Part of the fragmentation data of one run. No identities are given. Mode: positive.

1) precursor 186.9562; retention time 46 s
m/z & Abundance \\
181.9482 & 100 \\
177.0247 & 22 \\
163.9624 & 46 \\
163.9396 & 55 \\
163.0151 & 23 \\
159.9661 & 27 \\
146.9610 & 21 \\
145.9776 & 27 \\
145.9584 & 19 \\
145.9276 & 51 \\
144.8868 & 23 \\
142.9656 & 19 \\
141.9895 & 25 \\
139.8773 & 26 \\
137.9515 & 21 \\
135.9624 & 22 \\
135.9392 & 21 \\
131.9706 & 23 \\
129.9595 & 29 \\
128.9508 & 18 \\
126.9720 & 21 \\
120.9720 & 19 \\
119.9771 & 69 \\
119.9444 & 21 \\
116.9674 & 28 \\
114.9682 & 37 \\
105.9282 & 18 \\
76.9310 & 26 \\

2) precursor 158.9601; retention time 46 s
m/z & Abundance \\
141.9540 & 53 \\
140.9609 & 39 \\
137.9538 & 15 \\
133.9855 & 35 \\
131.9734 & 51 \\
128.9451 & 24 \\
125.0062 & 27 \\
118.9407 & 28 \\
117.0406 & 37 \\
113.9630 & 52 \\
111.9676 & 25 \\
106.9865 & 18 \\
97.9691 & 100 \\

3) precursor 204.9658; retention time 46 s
m/z & Abundance \\
204.9628 & 65 \\
189.0770 & 34 \\
188.0697 & 100 \\
186.9542 & 48 \\
182.9719 & 24 \\
181.9596 & 19 \\
181.9086 & 24 \\
171.0119 & 28 \\
166.0853 & 25 \\
165.0468 & 22 \\
163.9989 & 16 \\
163.9403 & 26 \\
159.0923 & 26 \\
159.0096 & 22 \\
153.9740 & 23 \\
153.9543 & 31 \\
147.0580 & 17 \\
146.9520 & 17 \\
146.0612 & 35 \\
145.9272 & 15 \\
145.0424 & 22 \\
144.0768 & 25 \\
130.0661 & 13 \\
114.0449 & 21 \\

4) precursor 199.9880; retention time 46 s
m/z & Abundance \\
194.0270 & 46 \\
187.0276 & 38 \\
185.0780 & 38 \\
183.0902 & 23 \\
181.9864 & 49 \\
181.0838 & 26 \\
179.1203 & 15 \\
176.9733 & 37 \\
158.9595 & 100 \\
149.9796 & 32 \\
149.0535 & 32 \\
143.0075 & 49 \\
128.9553 & 20 \\
114.9713 & 32 \\
96.9606 & 39 \\
84.9569 & 50 \\
78.0334 & 45 \\

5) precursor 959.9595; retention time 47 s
m/z & Abundance \\
959.9590 & 100 \\
958.0053 & 37 \\
934.5568 & 23 \\
876.9392 & 16 \\
845.0632 & 50 \\
843.2670 & 17 \\
799.8477 & 21 \\
786.6013 & 38 \\
777.5675 & 27 \\
761.2462 & 17 \\
688.7893 & 33 \\
680.9703 & 34 \\
605.2149 & 33 \\
560.9274 & 21 \\
531.9795 & 33 \\
524.0679 & 25 \\
517.4131 & 31 \\
505.1468 & 26 \\
500.5598 & 36 \\
493.9682 & 37 \\
360.2318 & 47 \\
356.0522 & 31 \\
339.9479 & 17 \\
307.9183 & 32 \\
279.9090 & 30 \\
240.9678 & 20 \\
139.0744 & 12 \\
80.9290 & 30 \\

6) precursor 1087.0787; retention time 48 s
m/z & Abundance \\
975.4495 & 10 \\
946.4079 & 12 \\
943.9967 & 12 \\
937.6586 & 10 \\
923.0067 & 40 \\
922.1283 & 10 \\
922.0061 & 100 \\
921.3558 & 10 \\
921.2351 & 19 \\
792.6061 & 10 \\
783.2096 & 11 \\
776.9911 & 10 \\
708.0270 & 13 \\
678.6328 & 15 \\
677.9826 & 18 \\
622.5069 & 16 \\
565.9432 & 11 \\
556.0276 & 13 \\
494.9805 & 17 \\
409.9592 & 10 \\
334.3233 & 12 \\
249.0766 & 14 \\
211.0571 & 11 \\
203.0483 & 10 \\
168.0405 & 10 \\
166.0868 & 18 \\
139.0650 & 13 \\
120.0794 & 10 \\

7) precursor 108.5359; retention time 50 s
m/z & Abundance \\
98.8289 & 20 \\
98.5140 & 100 \\
81.0702 & 36 \\

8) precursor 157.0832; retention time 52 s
m/z & Abundance \\
157.0831 & 100 \\
155.1848 & 11 \\
137.0211 & 15 \\
134.0405 & 21 \\
132.9816 & 18 \\
118.9968 & 15 \\
118.0511 & 19 \\
112.0909 & 25 \\
111.1150 & 20 \\
99.0068 & 9 \\
97.0681 & 26 \\
96.9722 & 22 \\
95.0904 & 32 \\
84.9604 & 22 \\

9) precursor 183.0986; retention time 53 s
m/z & Abundance \\
183.1015 & 100 \\
175.9947 & 11 \\
171.9568 & 9 \\
165.0815 & 24 \\
160.0767 & 21 \\
159.9702 & 40 \\
156.1424 & 17 \\
155.1059 & 29 \\
155.0638 & 15 \\
153.0553 & 20 \\
152.1492 & 14 \\
150.0624 & 13 \\
147.0797 & 12 \\
145.0831 & 20 \\
144.8151 & 26 \\
143.9575 & 17 \\
142.1695 & 9 \\
141.9576 & 24 \\
138.9854 & 12 \\
137.0145 & 20 \\
128.9869 & 29 \\
126.8891 & 11 \\
125.9838 & 24 \\
125.0551 & 20 \\
118.0881 & 21 \\
113.9684 & 26 \\
97.9654 & 28 \\
84.9679 & 17 \\

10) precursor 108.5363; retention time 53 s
m/z & Abundance \\
98.5107 & 100 \\
98.0186 & 48 \\

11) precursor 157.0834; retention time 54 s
m/z & Abundance \\
157.0809 & 100 \\
147.0363 & 17 \\
141.0506 & 22 \\
139.9643 & 22 \\
139.0416 & 22 \\
124.0457 & 30 \\
112.0812 & 20 \\
111.9718 & 32 \\
95.9688 & 23 \\
76.8857 & 30 \\

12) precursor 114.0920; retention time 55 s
m/z & Abundance \\
114.0920 & 100 \\
99.0684 & 11 \\
99.0070 & 16 \\
97.0644 & 37 \\
96.0799 & 29 \\
85.0668 & 28 \\
82.9063 & 40 \\

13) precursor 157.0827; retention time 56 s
m/z & Abundance \\
157.0833 & 100 \\
152.9937 & 5 \\
147.0434 & 21 \\
141.0930 & 39 \\
139.0931 & 17 \\
114.9658 & 16 \\
113.9789 & 4 \\
113.1253 & 12 \\
100.9908 & 9 \\
83.0456 & 11 \\

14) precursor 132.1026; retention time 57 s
m/z & Abundance \\
132.0995 & 60 \\
128.0359 & 57 \\
116.0662 & 51 \\
114.1031 & 100 \\
113.9648 & 44 \\
97.0252 & 51 \\
86.0955 & 42 \\

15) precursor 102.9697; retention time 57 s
m/z & Abundance \\
97.1349 & 5 \\
97.0239 & 45 \\
97.0096 & 10 \\
96.0974 & 7 \\
90.9440 & 6 \\
89.1144 & 3 \\
88.9737 & 7 \\
88.0246 & 100 \\
84.9550 & 16 \\
81.0167 & 32 \\
80.0214 & 3 \\
79.0168 & 43 \\
78.8979 & 15 \\

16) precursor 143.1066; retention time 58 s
m/z & Abundance \\
143.1045 & 88 \\
140.0302 & 47 \\
131.0428 & 57 \\
127.1131 & 25 \\
126.8331 & 28 \\
125.9857 & 58 \\
125.0947 & 100 \\
125.0679 & 41 \\
124.9551 & 42 \\
118.9646 & 43 \\
116.9653 & 38 \\
105.0360 & 31 \\
98.0816 & 54 \\
97.0977 & 21 \\
97.0664 & 49 \\
84.9608 & 45 \\

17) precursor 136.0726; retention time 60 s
m/z & Abundance \\
136.0693 & 100 \\
124.0500 & 29 \\
118.9362 & 14 \\
113.9938 & 30 \\
89.0618 & 19 \\

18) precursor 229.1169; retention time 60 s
m/z & Abundance \\
229.1133 & 100 \\
213.1124 & 39 \\
209.9696 & 32 \\
204.9647 & 33 \\
199.0794 & 50 \\
198.1381 & 52 \\
193.0836 & 43 \\
192.1897 & 43 \\
191.0230 & 49 \\
185.1021 & 44 \\
183.1044 & 38 \\
175.1095 & 42 \\
170.0097 & 38 \\
167.1140 & 53 \\
162.9972 & 42 \\
158.9618 & 29 \\
157.8684 & 34 \\
157.0328 & 16 \\
155.0611 & 49 \\
142.9835 & 35 \\
118.0858 & 58 \\
108.0417 & 36 \\
105.0338 & 44 \\
87.0992 & 78 \\
86.0984 & 56 \\

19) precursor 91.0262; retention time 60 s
m/z & Abundance \\
88.0211 & 100 \\
79.0160 & 73 \\

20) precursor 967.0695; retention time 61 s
m/z & Abundance \\
924.0298 & 24 \\
923.0286 & 28 \\
923.0119 & 34 \\
921.9995 & 100 \\
880.5565 & 29 \\
790.0330 & 30 \\
789.9939 & 24 \\
771.4260 & 24 \\
765.9312 & 28 \\
732.9761 & 27 \\
695.8970 & 24 \\
668.0935 & 32 \\
634.8623 & 29 \\
618.5399 & 41 \\
504.9408 & 33 \\
495.0551 & 31 \\
453.9439 & 38 \\
444.0423 & 26 \\
416.9596 & 36 \\
317.9469 & 25 \\
301.9578 & 27 \\
272.0197 & 30 \\
268.0019 & 28 \\
265.0293 & 32 \\
248.9164 & 23 \\
247.9169 & 24 \\
215.0815 & 24 \\
211.1349 & 29 \\

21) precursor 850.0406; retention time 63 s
m/z & Abundance \\
810.0330 & 25 \\
808.0935 & 23 \\
807.9957 & 100 \\
738.2062 & 18 \\
697.5765 & 20 \\
676.1128 & 23 \\
662.9144 & 20 \\
661.3134 & 30 \\
635.9614 & 19 \\
609.2167 & 24 \\
583.0958 & 30 \\
564.9976 & 20 \\
563.9586 & 22 \\
561.9500 & 23 \\
556.1586 & 27 \\
543.9670 & 22 \\
542.9567 & 24 \\
501.0089 & 23 \\
450.9939 & 21 \\
431.9406 & 19 \\
387.0091 & 20 \\
353.2145 & 19 \\
338.1176 & 21 \\
267.1631 & 20 \\
248.9196 & 28 \\
241.1467 & 23 \\
227.9174 & 19 \\
209.0777 & 31 \\

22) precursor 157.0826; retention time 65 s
m/z & Abundance \\
157.0813 & 100 \\
145.0183 & 24 \\
140.0159 & 9 \\
139.0696 & 19 \\
138.0260 & 21 \\
137.0469 & 23 \\
137.0213 & 24 \\
136.0156 & 19 \\
130.0206 & 23 \\
128.0538 & 25 \\
125.0016 & 18 \\
124.0456 & 15 \\
116.9888 & 24 \\
116.9673 & 28 \\
114.0914 & 12 \\
112.0811 & 32 \\
109.0648 & 19 \\
105.0501 & 19 \\
97.0643 & 31 \\
96.9645 & 26 \\
86.0966 & 22 \\

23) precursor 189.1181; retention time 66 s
m/z & Abundance \\
189.1215 & 100 \\
187.0056 & 25 \\
179.0376 & 48 \\
175.1121 & 55 \\
174.9938 & 25 \\
174.0458 & 49 \\
171.0533 & 47 \\
170.9779 & 55 \\
167.9683 & 14 \\
166.9778 & 45 \\
162.0168 & 55 \\
160.8017 & 21 \\
160.1344 & 15 \\
155.1057 & 38 \\
143.9967 & 37 \\
143.1191 & 34 \\
137.0306 & 62 \\
133.1032 & 55 \\
125.9904 & 44 \\
125.0594 & 43 \\
118.9753 & 40 \\
116.0704 & 28 \\
106.8569 & 75 \\
97.9693 & 36 \\
86.0947 & 51 \\
84.9605 & 42 \\

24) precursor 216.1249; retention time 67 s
m/z & Abundance \\
216.1265 & 67 \\
213.1211 & 85 \\
202.2388 & 54 \\
202.0721 & 70 \\
198.1129 & 94 \\
192.9898 & 84 \\
192.9511 & 66 \\
181.1237 & 82 \\
159.0871 & 78 \\
157.0527 & 61 \\
141.0859 & 70 \\
129.0681 & 75 \\
126.1087 & 40 \\
115.0383 & 46 \\
109.0711 & 91 \\
105.0359 & 100 \\
95.0808 & 57 \\
84.9550 & 52 \\

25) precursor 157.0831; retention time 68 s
m/z & Abundance \\
157.0831 & 100 \\
139.9524 & 18 \\
139.0743 & 19 \\
139.0555 & 13 \\
138.0213 & 4 \\
137.0608 & 15 \\
137.0190 & 15 \\
132.9909 & 14 \\
116.9746 & 23 \\
113.0428 & 18 \\
112.0853 & 16 \\
111.0439 & 21 \\
110.0657 & 15 \\
95.9746 & 15 \\
95.0518 & 25 \\

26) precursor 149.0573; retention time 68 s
m/z & Abundance \\
149.0573 & 53 \\
134.9397 & 39 \\
132.0020 & 100 \\
126.9696 & 40 \\
126.0439 & 12 \\
116.0254 & 47 \\
115.0745 & 44 \\
104.0055 & 38 \\
98.9852 & 37 \\
88.9511 & 39 \\

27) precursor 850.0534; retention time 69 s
m/z & Abundance \\
850.0410 & 41 \\
808.9977 & 64 \\
807.9985 & 100 \\
794.3464 & 17 \\
767.9566 & 16 \\
766.1893 & 20 \\
757.9797 & 17 \\
743.0418 & 18 \\
736.9366 & 18 \\
732.0771 & 19 \\
675.9675 & 19 \\
594.0473 & 22 \\
563.9557 & 21 \\
534.6688 & 19 \\
534.5264 & 23 \\
489.7791 & 23 \\
487.1430 & 23 \\
455.8825 & 19 \\
450.9933 & 16 \\
412.9343 & 20 \\
391.9440 & 20 \\
359.9370 & 18 \\
340.9194 & 17 \\
299.9196 & 20 \\
236.9665 & 22 \\
233.0839 & 25 \\
228.9146 & 17 \\
157.0875 & 23 \\

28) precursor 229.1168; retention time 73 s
m/z & Abundance \\
213.1123 & 54 \\
194.1125 & 88 \\
192.0381 & 81 \\
183.0926 & 100 \\
181.9458 & 46 \\
173.1133 & 76 \\
171.1026 & 88 \\
171.0454 & 70 \\
156.0751 & 66 \\
149.0605 & 58 \\
116.0724 & 58 \\
115.0851 & 63 \\
97.9712 & 58 \\
86.0947 & 69 \\

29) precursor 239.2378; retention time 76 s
m/z & Abundance \\
222.0966 & 76 \\
221.0285 & 43 \\
210.8547 & 48 \\
203.0536 & 46 \\
201.9448 & 40 \\
195.1246 & 65 \\
193.1581 & 45 \\
181.0834 & 19 \\
181.0379 & 34 \\
170.9778 & 31 \\
163.0402 & 78 \\
161.0966 & 55 \\
149.0629 & 57 \\
125.0327 & 100 \\
114.1041 & 40 \\
85.1015 & 78 \\

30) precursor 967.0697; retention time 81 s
m/z & Abundance \\
924.0000 & 29 \\
923.0326 & 60 \\
922.2656 & 28 \\
921.9985 & 100 \\
921.9155 & 33 \\
920.3469 & 28 \\
916.5695 & 26 \\
851.5406 & 38 \\
791.0050 & 29 \\
789.9711 & 40 \\
718.2075 & 24 \\
680.5283 & 39 \\
677.9844 & 23 \\
677.3273 & 24 \\
620.1324 & 26 \\
597.0211 & 31 \\
570.0309 & 24 \\
489.7747 & 28 \\
475.0697 & 40 \\
435.0649 & 29 \\
433.9378 & 33 \\
427.9747 & 24 \\
360.9182 & 28 \\
341.9258 & 22 \\
331.9644 & 27 \\
250.0591 & 24 \\
225.0452 & 32 \\
158.0906 & 23 \\

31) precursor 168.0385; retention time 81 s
m/z & Abundance \\
162.0062 & 84 \\
151.0035 & 66 \\
150.0158 & 81 \\
144.9942 & 96 \\
143.9930 & 60 \\
139.1234 & 79 \\
124.0809 & 65 \\
123.0864 & 37 \\
122.0301 & 100 \\
107.0912 & 22 \\
102.9640 & 15 \\
84.9621 & 75 \\

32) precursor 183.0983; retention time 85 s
m/z & Abundance \\
183.0979 & 100 \\
177.9858 & 20 \\
177.9646 & 15 \\
169.0287 & 18 \\
165.0848 & 13 \\
162.0029 & 24 \\
159.9918 & 22 \\
159.9675 & 55 \\
156.1391 & 21 \\
143.9978 & 25 \\
143.9692 & 20 \\
142.1812 & 6 \\
141.9552 & 57 \\
131.9772 & 20 \\
125.0638 & 16 \\
123.0865 & 24 \\
117.9604 & 7 \\
115.9740 & 19 \\
113.9640 & 19 \\
97.9641 & 17 \\
85.0649 & 20 \\
76.9937 & 24 \\

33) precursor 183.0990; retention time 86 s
m/z & Abundance \\
183.0978 & 100 \\
167.0714 & 18 \\
164.0011 & 16 \\
159.9910 & 18 \\
159.9696 & 18 \\
159.1472 & 29 \\
154.0577 & 19 \\
146.9324 & 24 \\
143.9883 & 21 \\
143.9549 & 18 \\
141.9617 & 49 \\
139.9994 & 22 \\
126.0952 & 21 \\
125.1483 & 12 \\
125.0994 & 5 \\
124.0765 & 18 \\
123.0865 & 15 \\
118.9383 & 12 \\
113.9661 & 23 \\
104.9075 & 11 \\
97.9939 & 24 \\
97.9712 & 51 \\

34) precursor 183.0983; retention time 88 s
m/z & Abundance \\
183.0963 & 100 \\
180.0152 & 9 \\
165.0867 & 19 \\
162.0140 & 15 \\
159.9694 & 34 \\
155.0695 & 19 \\
150.8083 & 16 \\
147.0819 & 13 \\
146.9903 & 12 \\
146.9325 & 15 \\
143.9990 & 13 \\
143.9478 & 13 \\
142.9526 & 17 \\
141.9549 & 10 \\
134.9397 & 18 \\
127.0346 & 16 \\
125.9802 & 17 \\
125.9636 & 11 \\
125.0567 & 14 \\
113.9617 & 13 \\
109.1002 & 9 \\
97.9671 & 26 \\
84.9605 & 12 \\

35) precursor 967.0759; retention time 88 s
m/z & Abundance \\
926.7635 & 30 \\
923.9939 & 27 \\
922.9905 & 30 \\
922.0894 & 27 \\
921.9880 & 100 \\
852.4990 & 28 \\
848.5046 & 26 \\
823.4914 & 25 \\
820.0438 & 32 \\
799.0547 & 27 \\
789.9942 & 31 \\
773.6198 & 36 \\
734.9959 & 29 \\
684.5747 & 29 \\
677.9530 & 65 \\
586.7832 & 25 \\
545.9345 & 34 \\
506.9531 & 26 \\
453.9622 & 25 \\
440.3430 & 27 \\
433.9548 & 29 \\
382.8359 & 38 \\
370.3988 & 46 \\
359.0027 & 29 \\
342.9304 & 32 \\
299.9336 & 59 \\
268.9597 & 40 \\
80.9522 & 34 \\

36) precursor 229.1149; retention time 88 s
m/z & Abundance \\
229.1142 & 29 \\
211.9821 & 50 \\
211.1379 & 42 \\
207.0046 & 43 \\
205.0501 & 38 \\
204.9647 & 34 \\
201.1322 & 54 \\
199.0626 & 42 \\
198.1185 & 39 \\
197.0120 & 34 \\
194.0295 & 49 \\
193.1196 & 44 \\
187.1225 & 23 \\
186.9652 & 45 \\
184.1190 & 37 \\
183.1142 & 100 \\
166.1082 & 65 \\
145.9943 & 40 \\
142.9621 & 34 \\
136.1199 & 42 \\
132.9267 & 39 \\
118.0210 & 49 \\
100.1097 & 42 \\
98.0618 & 66 \\
97.0976 & 58 \\
85.0576 & 16 \\
84.9495 & 40 \\
79.0498 & 46 \\

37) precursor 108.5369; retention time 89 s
m/z & Abundance \\
100.6934 & 29 \\
98.5108 & 100 \\
97.5153 & 57 \\
97.0291 & 45 \\
90.9458 & 39 \\

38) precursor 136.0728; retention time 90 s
m/z & Abundance \\
136.0752 & 100 \\
127.0480 & 39 \\
125.0283 & 48 \\
117.0915 & 30 \\
95.0479 & 28 \\

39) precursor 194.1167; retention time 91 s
m/z & Abundance \\
194.1204 & 100 \\
177.9805 & 49 \\
172.9826 & 53 \\
171.9488 & 41 \\
169.9605 & 48 \\
163.0352 & 65 \\
161.0564 & 55 \\
151.0696 & 52 \\
147.0217 & 44 \\
141.0292 & 22 \\
136.0765 & 40 \\
135.0438 & 65 \\
118.0102 & 68 \\
107.0871 & 70 \\
98.0578 & 43 \\
89.0588 & 66 \\
80.0017 & 61 \\
75.8935 & 49 \\

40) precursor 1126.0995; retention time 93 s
m/z & Abundance \\
1081.9003 & 20 \\
943.9995 & 21 \\
940.5092 & 27 \\
923.0637 & 17 \\
922.9985 & 20 \\
922.0331 & 39 \\
921.9751 & 35 \\
876.9565 & 22 \\
871.5549 & 18 \\
857.5736 & 28 \\
841.0399 & 17 \\
767.1038 & 17 \\
708.0585 & 26 \\
549.1814 & 17 \\
540.6062 & 16 \\
453.9665 & 16 \\
374.0038 & 19 \\
349.9791 & 20 \\
210.0734 & 16 \\
209.9668 & 21 \\
207.1248 & 27 \\
206.0942 & 36 \\
205.1327 & 36 \\
205.0950 & 100 \\
203.0498 & 24 \\
189.0836 & 26 \\
188.0710 & 73 \\
159.0897 & 16 \\

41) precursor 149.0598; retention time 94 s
m/z & Abundance \\
149.0585 & 100 \\
138.0517 & 47 \\
132.0458 & 39 \\
132.0058 & 44 \\
131.0791 & 48 \\
122.0215 & 39 \\
110.0073 & 37 \\
103.0993 & 39 \\
102.0604 & 36 \\

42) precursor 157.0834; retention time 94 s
m/z & Abundance \\
157.0808 & 100 \\
155.0537 & 35 \\
141.0505 & 34 \\
139.0755 & 34 \\
138.0261 & 52 \\
137.0585 & 27 \\
130.9949 & 30 \\
129.9504 & 32 \\
124.0456 & 52 \\
121.0353 & 55 \\
98.8982 & 32 \\
96.0817 & 47 \\

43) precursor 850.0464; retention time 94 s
m/z & Abundance \\
809.0139 & 27 \\
808.9879 & 29 \\
808.0000 & 100 \\
700.9723 & 31 \\
684.0288 & 27 \\
678.0474 & 54 \\
675.9836 & 33 \\
656.9600 & 29 \\
621.9463 & 25 \\
600.5533 & 41 \\
598.8592 & 27 \\
563.9774 & 28 \\
543.9763 & 39 \\
523.9812 & 29 \\
465.9720 & 26 \\
445.6987 & 34 \\
419.1262 & 47 \\
378.0243 & 40 \\
356.6900 & 31 \\
345.0726 & 31 \\
339.9294 & 36 \\
317.9541 & 36 \\
309.9727 & 40 \\
299.9221 & 26 \\
249.1455 & 27 \\
247.9264 & 28 \\
240.0737 & 30 \\
227.0060 & 25 \\

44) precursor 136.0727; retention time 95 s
m/z & Abundance \\
136.0713 & 100 \\
120.0510 & 20 \\
117.9497 & 22 \\
115.0255 & 3 \\
114.9658 & 15 \\
98.9852 & 18 \\

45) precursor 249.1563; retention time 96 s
m/z & Abundance \\
249.1530 & 67 \\
244.9712 & 61 \\
232.0990 & 21 \\
219.0560 & 43 \\
215.0701 & 33 \\
209.0289 & 48 \\
206.0734 & 60 \\
205.9992 & 40 \\
198.9673 & 38 \\
193.1308 & 34 \\
138.0962 & 38 \\
137.0540 & 58 \\
136.0747 & 100 \\
133.0506 & 56 \\
114.1000 & 53 \\
106.0489 & 38 \\

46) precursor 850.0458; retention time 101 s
m/z & Abundance \\
850.0465 & 15 \\
813.2731 & 16 \\
809.0334 & 36 \\
809.0247 & 14 \\
808.0043 & 100 \\
795.3455 & 15 \\
737.0784 & 23 \\
736.5442 & 15 \\
693.9852 & 17 \\
661.9838 & 33 \\
661.9429 & 21 \\
653.2057 & 17 \\
566.0759 & 21 \\
544.9647 & 15 \\
543.9720 & 15 \\
523.9771 & 15 \\
471.9777 & 18 \\
471.9475 & 18 \\
432.9165 & 20 \\
407.9172 & 21 \\
389.9794 & 28 \\
354.9841 & 26 \\
348.9648 & 16 \\
347.9926 & 15 \\
311.1465 & 20 \\
247.9360 & 16 \\
212.9211 & 22 \\
125.0373 & 20 \\

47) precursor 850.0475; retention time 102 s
m/z & Abundance \\
848.0248 & 23 \\
809.0125 & 24 \\
808.0885 & 47 \\
808.0009 & 100 \\
718.1982 & 22 \\
675.9925 & 46 \\
618.9956 & 23 \\
610.9799 & 26 \\
584.0007 & 28 \\
543.9396 & 31 \\
508.3152 & 23 \\
497.2299 & 29 \\
472.9369 & 31 \\
467.1274 & 24 \\
417.0008 & 30 \\
410.8412 & 26 \\
374.0387 & 20 \\
363.0104 & 32 \\
330.0301 & 33 \\
328.9656 & 19 \\
319.9211 & 24 \\
304.9813 & 34 \\
291.1174 & 31 \\
245.9386 & 47 \\
227.0870 & 33 \\
216.9487 & 22 \\
182.9611 & 24 \\
135.0022 & 28 \\

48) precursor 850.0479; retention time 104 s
m/z & Abundance \\
850.0372 & 30 \\
809.5356 & 27 \\
808.9905 & 21 \\
808.0883 & 17 \\
808.0087 & 100 \\
789.5367 & 17 \\
722.0817 & 23 \\
715.0106 & 17 \\
661.5694 & 22 \\
605.9438 & 22 \\
586.9955 & 24 \\
577.9282 & 24 \\
563.9670 & 19 \\
475.1225 & 25 \\
469.9759 & 18 \\
455.9979 & 23 \\
431.9532 & 17 \\
415.8851 & 24 \\
409.0421 & 16 \\
373.0551 & 22 \\
355.0777 & 15 \\
348.9536 & 19 \\
338.9188 & 15 \\
320.9067 & 15 \\
273.0373 & 21 \\
236.9607 & 17 \\
230.9285 & 14 \\
105.0319 & 17 \\

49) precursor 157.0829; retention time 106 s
m/z & Abundance \\
157.0828 & 100 \\
147.0484 & 24 \\
141.9847 & 29 \\
140.0796 & 30 \\
139.0698 & 25 \\
129.0931 & 22 \\
115.1152 & 4 \\
115.0960 & 9 \\
112.0812 & 23 \\
109.0629 & 25 \\
106.9927 & 22 \\
95.0848 & 27 \\

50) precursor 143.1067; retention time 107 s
m/z & Abundance \\
126.0955 & 39 \\
125.9906 & 61 \\
125.0940 & 95 \\
108.0853 & 69 \\
107.0832 & 100 \\
100.9510 & 66 \\
97.1134 & 78 \\
88.0257 & 56 \\
84.9610 & 56 \\

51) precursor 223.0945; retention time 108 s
m/z & Abundance \\
223.0948 & 100 \\
216.0509 & 53 \\
212.1504 & 91 \\
207.1306 & 52 \\
207.0907 & 62 \\
207.0307 & 57 \\
189.1241 & 48 \\
174.9914 & 45 \\
169.0136 & 75 \\
159.9662 & 56 \\
157.9811 & 59 \\
154.8906 & 87 \\
141.9564 & 39 \\
141.0879 & 58 \\
120.0839 & 69 \\

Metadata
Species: Homo sapiens
MS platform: maXis
Preparation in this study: Moist swabs (50% ethanol) extracted in ethanol-water 1:1; reverse phase C18 LC, positive electrospray on a maXis Impact HD QTOF; amitriptyline as internal standard.
Sample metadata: extract: ethanol-water (1:1); material: skin swab, palm; clinical group: healthy; method: C18 reverse phase, ESI positive, maXis Impact HD
Dataset: Forensic study, swabs of hands and objects, 80 volunteers.
Tags: Forensic, Objects, Human habitat, Hands, Skin, Swab
MassIVE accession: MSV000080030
